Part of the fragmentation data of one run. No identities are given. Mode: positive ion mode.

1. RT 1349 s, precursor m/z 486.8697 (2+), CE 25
strong (>30%): 220.9357 288.9233 350.8934
medium (5-30%): 90.9778 226.9551 230.0188 282.9065 287.9717 300.9184 418.8808

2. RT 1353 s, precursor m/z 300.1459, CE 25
strong (>30%): 300.1454
medium (5-30%): 234.9624
weak (<5%): 81.0708 133.0868 216.9516 255.2317 265.1817 265.2138 283.1923 284.7266

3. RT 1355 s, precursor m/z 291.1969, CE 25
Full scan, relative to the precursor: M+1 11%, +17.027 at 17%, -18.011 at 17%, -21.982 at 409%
strong (>30%): 273.1850 291.1949
medium (5-30%): 90.9774 123.0814 164.9214 165.0918 179.1064 193.1233 222.9395 245.1889

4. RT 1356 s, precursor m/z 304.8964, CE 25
strong (>30%): 90.9775
medium (5-30%): 92.1221 106.9513 108.8439 135.8906 208.8368 230.1040 258.8838 287.1652

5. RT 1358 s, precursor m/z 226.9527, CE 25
strong (>30%): 90.9776
medium (5-30%): 84.9608 125.0969 158.9644 186.0593 189.1139 191.1075
weak (<5%): 97.1019 163.1124 209.1181

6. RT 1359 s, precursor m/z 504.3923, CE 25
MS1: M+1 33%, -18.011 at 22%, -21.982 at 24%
strong (>30%): 213.1134 231.1241 313.2752 469.3539
medium (5-30%): 220.9382 227.9027 227.9232 251.2229 341.2700 380.1241

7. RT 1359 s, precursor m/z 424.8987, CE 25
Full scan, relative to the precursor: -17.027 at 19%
strong (>30%): 90.9777 220.9357 288.9239
medium (5-30%): 89.0609 133.0880 239.1496 294.8808 356.8512 374.8600

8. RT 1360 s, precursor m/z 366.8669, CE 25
strong (>30%): 90.9777 220.9354
medium (5-30%): 109.2489 120.2891 195.5507

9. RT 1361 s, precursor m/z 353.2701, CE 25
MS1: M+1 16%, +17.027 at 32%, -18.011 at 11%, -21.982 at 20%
strong (>30%): 81.0706 90.9777 95.0864 109.1020 121.1018 279.2331 293.2111 353.2744
medium (5-30%): 135.1175 251.2388

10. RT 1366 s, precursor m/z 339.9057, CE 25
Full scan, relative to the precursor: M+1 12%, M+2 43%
strong (>30%): 83.0863 97.1017 110.9288 170.9588 203.8100 279.2324 298.8800 311.0632 321.3809

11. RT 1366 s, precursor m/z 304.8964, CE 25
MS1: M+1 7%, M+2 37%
strong (>30%): 90.9776
medium (5-30%): 106.9515 113.1444 219.1939 240.9154 287.1670

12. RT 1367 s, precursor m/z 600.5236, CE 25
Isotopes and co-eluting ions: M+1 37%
strong (>30%): 89.0606 133.0862 313.2744 327.2538 355.2849 411.3478 565.4827
medium (5-30%): 110.9240 177.1128 430.4030

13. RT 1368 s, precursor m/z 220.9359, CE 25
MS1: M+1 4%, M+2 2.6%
strong (>30%): 90.9776

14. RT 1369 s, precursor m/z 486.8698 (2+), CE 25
strong (>30%): 220.9357 288.9225 350.8930
medium (5-30%): 90.9776 201.7419 226.9522 231.4878 282.9064 300.9136 418.8847

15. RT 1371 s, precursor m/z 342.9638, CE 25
strong (>30%): 163.0763 229.9414
medium (5-30%): 101.9533 109.1021 111.0073 176.9759 283.2640 339.1850

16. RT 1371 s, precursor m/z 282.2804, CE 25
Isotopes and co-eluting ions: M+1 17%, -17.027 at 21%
strong (>30%): 282.2798
medium (5-30%): 81.0709 83.0864 90.9779 95.0868 97.1021 214.0081 247.2429 264.2018 265.2533

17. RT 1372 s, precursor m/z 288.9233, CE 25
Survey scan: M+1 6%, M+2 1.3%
strong (>30%): 90.9776 220.9355

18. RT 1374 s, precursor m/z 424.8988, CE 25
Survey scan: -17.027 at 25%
strong (>30%): 90.9777 220.9356 288.9236
medium (5-30%): 129.8573 133.0870 239.1490 356.8513 374.8629 387.9358

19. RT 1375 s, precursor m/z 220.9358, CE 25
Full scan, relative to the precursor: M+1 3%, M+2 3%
strong (>30%): 90.9776

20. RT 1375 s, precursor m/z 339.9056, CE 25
strong (>30%): 152.9480 229.9236 279.2340

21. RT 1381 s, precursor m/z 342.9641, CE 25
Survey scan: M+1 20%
strong (>30%): 95.0862 105.0340 125.0970 163.0759 233.1891

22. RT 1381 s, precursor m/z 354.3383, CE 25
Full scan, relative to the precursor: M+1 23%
strong (>30%): 309.2798 354.3375
medium (5-30%): 99.8849 182.9034 241.2065 258.9328 312.8635
weak (<5%): 186.1144 326.7101 333.8457

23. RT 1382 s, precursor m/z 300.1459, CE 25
strong (>30%): 300.1456
medium (5-30%): 234.9619
weak (<5%): 89.0603 144.8776 216.9515 265.1810 265.2156 283.1799

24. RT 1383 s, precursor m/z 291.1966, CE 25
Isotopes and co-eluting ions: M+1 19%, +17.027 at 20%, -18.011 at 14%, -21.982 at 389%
strong (>30%): 273.1866 291.1945
medium (5-30%): 90.9774 165.0558 165.0908 170.0906 193.1223 222.9400 245.1906 265.0585

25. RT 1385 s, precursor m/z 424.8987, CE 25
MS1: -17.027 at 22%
strong (>30%): 90.9774 220.9359 288.9230
medium (5-30%): 133.0863 156.0171 164.9212 239.1491 250.7973 356.8500 374.8614

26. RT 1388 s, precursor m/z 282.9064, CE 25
strong (>30%): 81.0707 89.0605 95.0864 107.0865 109.1021 135.1170 232.9296 247.1709 265.1808 265.2169

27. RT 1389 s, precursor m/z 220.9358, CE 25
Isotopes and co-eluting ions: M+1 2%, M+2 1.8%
strong (>30%): 90.9775

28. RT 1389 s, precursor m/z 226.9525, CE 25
strong (>30%): 90.9775
medium (5-30%): 84.9605 125.0968 158.9649 186.0592 189.1131 191.1075
weak (<5%): 97.1020 184.9703 209.1179

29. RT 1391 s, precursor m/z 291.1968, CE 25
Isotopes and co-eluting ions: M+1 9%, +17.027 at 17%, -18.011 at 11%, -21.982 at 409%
strong (>30%): 90.9773 291.1952
medium (5-30%): 164.9225 165.0914 193.1236 228.9411 245.1908 255.1764 263.2016 273.1856

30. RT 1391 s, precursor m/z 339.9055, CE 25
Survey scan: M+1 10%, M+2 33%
strong (>30%): 81.0709 95.0862 110.9300 116.9324 152.9475 163.1441 279.2307

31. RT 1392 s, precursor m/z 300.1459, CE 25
strong (>30%): 300.1458
weak (<5%): 89.0602 95.0862 123.1174 133.0865 141.0533 216.9515 234.9622 265.1448 265.1802

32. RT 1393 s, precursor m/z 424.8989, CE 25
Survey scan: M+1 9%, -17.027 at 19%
strong (>30%): 90.9776 220.9354 288.9228
medium (5-30%): 163.1624 164.9205 226.8920 356.8488 374.8611 386.4609

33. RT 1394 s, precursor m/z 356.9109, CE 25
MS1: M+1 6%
strong (>30%): 90.9776 220.9355 288.9228
medium (5-30%): 109.1024 233.2782 311.2964
weak (<5%): 189.1776 287.8499

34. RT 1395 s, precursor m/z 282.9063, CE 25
strong (>30%): 81.0709 89.0607 95.0866 109.1027 133.0870 230.0195 232.9301 247.1706 265.1810 265.2180

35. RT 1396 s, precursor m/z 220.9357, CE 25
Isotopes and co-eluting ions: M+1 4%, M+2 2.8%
strong (>30%): 90.9776

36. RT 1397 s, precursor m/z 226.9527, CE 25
strong (>30%): 90.9776
medium (5-30%): 125.0969 158.9648 186.0592 189.1130 191.1077
weak (<5%): 84.9606 97.1020 167.0711

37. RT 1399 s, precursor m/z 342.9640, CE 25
strong (>30%): 163.0762
medium (5-30%): 81.0709 103.8818 105.0344 117.0566 123.1177

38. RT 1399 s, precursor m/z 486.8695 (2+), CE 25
strong (>30%): 220.9352 288.9234 350.8940
medium (5-30%): 90.9775 94.3554 98.2596 119.1484 282.9057 418.8192 418.8804

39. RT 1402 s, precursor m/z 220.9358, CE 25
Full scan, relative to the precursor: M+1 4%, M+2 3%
strong (>30%): 90.9775

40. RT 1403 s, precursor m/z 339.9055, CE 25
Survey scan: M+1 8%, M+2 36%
strong (>30%): 92.0016 121.1015 152.9482 170.9577 279.2321

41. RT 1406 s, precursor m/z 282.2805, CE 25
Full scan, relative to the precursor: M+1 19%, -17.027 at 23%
strong (>30%): 282.2794
medium (5-30%): 83.0863 90.9775 97.1021 100.0755 109.1018 128.1078 214.0079 247.2439 265.2536

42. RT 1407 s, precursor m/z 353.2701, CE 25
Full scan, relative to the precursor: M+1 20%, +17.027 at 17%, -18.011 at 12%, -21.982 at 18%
strong (>30%): 90.9774 95.0863 109.1022 135.1174 279.2325 306.9077 353.2744
medium (5-30%): 121.1020 164.9217 230.0061

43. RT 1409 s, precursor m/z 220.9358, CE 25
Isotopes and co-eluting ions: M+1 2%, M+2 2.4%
strong (>30%): 90.9775

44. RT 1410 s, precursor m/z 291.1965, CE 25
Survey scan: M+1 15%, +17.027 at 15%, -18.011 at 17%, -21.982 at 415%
strong (>30%): 90.9773 273.1854 291.1946
medium (5-30%): 109.1022 141.0321 164.9212 165.0919 179.1077 222.9408 245.1900

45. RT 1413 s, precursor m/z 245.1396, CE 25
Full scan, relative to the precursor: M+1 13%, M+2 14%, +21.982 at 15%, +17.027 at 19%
strong (>30%): 97.1021 125.0967 189.1132 245.1379
medium (5-30%): 83.0864 107.0860 111.0816 139.0766 175.0967 227.1285

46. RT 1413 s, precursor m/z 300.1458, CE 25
strong (>30%): 300.1455
weak (<5%): 84.0800 133.0858 180.8182 216.9508 234.9606 265.1812 283.1880

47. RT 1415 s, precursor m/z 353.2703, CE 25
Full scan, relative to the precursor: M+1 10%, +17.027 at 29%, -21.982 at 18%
strong (>30%): 81.0710 90.9775 95.0863 109.1018 135.1171 164.9207 228.7423 279.2323 353.2739
medium (5-30%): 121.1021

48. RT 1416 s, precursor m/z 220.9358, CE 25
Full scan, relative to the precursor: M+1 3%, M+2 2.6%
strong (>30%): 90.9775

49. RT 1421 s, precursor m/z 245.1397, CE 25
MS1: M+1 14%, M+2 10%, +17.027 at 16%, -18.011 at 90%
strong (>30%): 97.1022 125.0971 189.1132 245.1378
medium (5-30%): 79.0555 83.0866 113.9644 123.0807 171.1029 227.1284

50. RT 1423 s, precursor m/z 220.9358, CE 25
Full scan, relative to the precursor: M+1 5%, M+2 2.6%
strong (>30%): 90.9776

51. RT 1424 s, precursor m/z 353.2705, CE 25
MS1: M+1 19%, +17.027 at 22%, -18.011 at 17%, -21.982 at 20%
strong (>30%): 95.0864 109.1021 121.1023 123.1174 135.1170 279.2320 353.2683
medium (5-30%): 81.0708 107.0856 233.2263

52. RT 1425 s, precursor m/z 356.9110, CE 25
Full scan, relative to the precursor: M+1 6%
strong (>30%): 90.9776 220.9356 288.9235
medium (5-30%): 85.0964 95.0864 168.0147 226.8929 311.2964
weak (<5%): 105.1048

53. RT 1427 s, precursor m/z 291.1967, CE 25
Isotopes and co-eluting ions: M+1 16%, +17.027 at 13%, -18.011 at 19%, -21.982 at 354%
strong (>30%): 291.1945
medium (5-30%): 90.9775 164.9223 165.0919 193.1227 207.8385 222.9382 229.9415 245.1915 273.1853

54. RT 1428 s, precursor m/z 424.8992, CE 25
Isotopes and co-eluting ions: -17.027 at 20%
strong (>30%): 90.9776 220.9355 288.9228
medium (5-30%): 128.8730 133.0869 168.0247 168.8653 239.1505 356.8498 374.8621

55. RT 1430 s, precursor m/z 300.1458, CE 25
strong (>30%): 300.1456
weak (<5%): 83.0863 89.0605 133.0866 165.8289 216.9503 234.9610 247.1698

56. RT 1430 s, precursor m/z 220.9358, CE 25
strong (>30%): 90.9776

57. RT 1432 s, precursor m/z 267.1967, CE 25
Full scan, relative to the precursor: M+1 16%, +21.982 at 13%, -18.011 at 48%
strong (>30%): 249.1862 267.1960
medium (5-30%): 81.0708 95.0866 123.0813 133.1019 137.0968 221.1916 227.1725 239.2022

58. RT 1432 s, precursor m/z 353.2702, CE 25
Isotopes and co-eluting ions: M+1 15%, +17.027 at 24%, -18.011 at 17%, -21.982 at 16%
strong (>30%): 81.0708 90.9778 95.0865 109.1020 121.1019 279.2309 306.9048 353.2689
medium (5-30%): 127.1123 261.2228

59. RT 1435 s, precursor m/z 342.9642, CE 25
strong (>30%): 82.9456 163.0764
medium (5-30%): 102.8688 109.1016 229.9442 283.2638 300.2644 319.3384

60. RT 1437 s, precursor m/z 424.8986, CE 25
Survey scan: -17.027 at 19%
strong (>30%): 90.9776 220.9355 288.9234
medium (5-30%): 155.9273 226.0881 356.8504 374.8626

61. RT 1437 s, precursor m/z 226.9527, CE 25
strong (>30%): 90.9775
medium (5-30%): 125.0970 158.9646 167.0703 186.0587 189.1127 191.1077
weak (<5%): 184.9697 209.1179 209.1530

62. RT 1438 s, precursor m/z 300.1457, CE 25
strong (>30%): 300.1454
medium (5-30%): 226.7388 234.9616
weak (<5%): 83.0863 95.0867 133.0868 194.1608 216.9506 225.1117 247.1692

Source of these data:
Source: Mus musculus
Acquired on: Thermo Q Exactive Plus Orbitrap
Study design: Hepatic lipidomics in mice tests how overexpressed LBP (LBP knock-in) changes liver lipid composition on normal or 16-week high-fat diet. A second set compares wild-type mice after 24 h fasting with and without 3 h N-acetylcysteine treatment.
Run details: method: positive mode, reversed phase C18; time: 16 weeks; material: liver; genotype: LBP overexpression knock-in (LBP KI/KI); treatment: normal diet
Project: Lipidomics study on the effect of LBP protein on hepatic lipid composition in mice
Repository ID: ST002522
